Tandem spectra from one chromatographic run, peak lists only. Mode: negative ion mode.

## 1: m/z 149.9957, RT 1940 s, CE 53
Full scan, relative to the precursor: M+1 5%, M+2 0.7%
strong (>30%): 84.9921 85.8847 91.9911 116.0383

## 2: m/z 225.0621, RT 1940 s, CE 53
strong (>30%): 54.4589 63.9302 87.6608 104.7113 106.4580 120.8655 179.4688

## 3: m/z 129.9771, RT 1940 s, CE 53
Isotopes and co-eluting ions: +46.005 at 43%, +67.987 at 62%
strong (>30%): 61.9885
medium (5-30%): 50.7882 75.5305 76.6489 83.2452 85.2156

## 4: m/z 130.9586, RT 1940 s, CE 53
strong (>30%): 75.9964 86.9410 91.9914 101.0938 101.9174

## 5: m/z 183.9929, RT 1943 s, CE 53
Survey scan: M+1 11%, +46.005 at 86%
strong (>30%): 68.9958 69.9992
medium (5-30%): 112.9870 113.9903

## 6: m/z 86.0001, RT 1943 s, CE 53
strong (>30%): 86.0002
medium (5-30%): 65.7162
weak (<5%): 78.9118

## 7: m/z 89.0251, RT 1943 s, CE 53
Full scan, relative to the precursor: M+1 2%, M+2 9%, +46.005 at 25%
strong (>30%): 89.0251
medium (5-30%): 55.7668 70.2003 75.1817

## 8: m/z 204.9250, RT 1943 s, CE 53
strong (>30%): 61.9883
medium (5-30%): 51.0741 79.9579 85.0807 91.9891 192.0043 202.1214

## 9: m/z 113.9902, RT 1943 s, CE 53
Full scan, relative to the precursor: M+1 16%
strong (>30%): 68.9960 69.9993 91.2013 91.9907
medium (5-30%): 65.1523 76.8108 97.4118

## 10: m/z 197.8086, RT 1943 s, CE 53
strong (>30%): 61.9883 91.9894 156.0167 162.8408 170.9449 174.8014
medium (5-30%): 59.9209 66.9612

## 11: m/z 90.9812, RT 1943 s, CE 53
strong (>30%): 54.4685 54.7393 59.7875 65.1172 66.0185 75.0614 78.3533

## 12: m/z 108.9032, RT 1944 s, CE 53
strong (>30%): 58.7832 61.4401 64.9137 69.8666 88.8241 88.9805 94.2304 98.1328

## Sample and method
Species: Mus musculus
Instrument: Thermo Q Exactive Orbitrap
Sample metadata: treatment: intracerebroventricular leptin; material: duodenum intestinal content; time: 4 h after injection; dose: 3 µg per mouse; chromatography: HILIC; Merck SeQuant ZIC-HILIC (150 x 2.1 mm, 5 µm); sample source: Intestinal content
Title: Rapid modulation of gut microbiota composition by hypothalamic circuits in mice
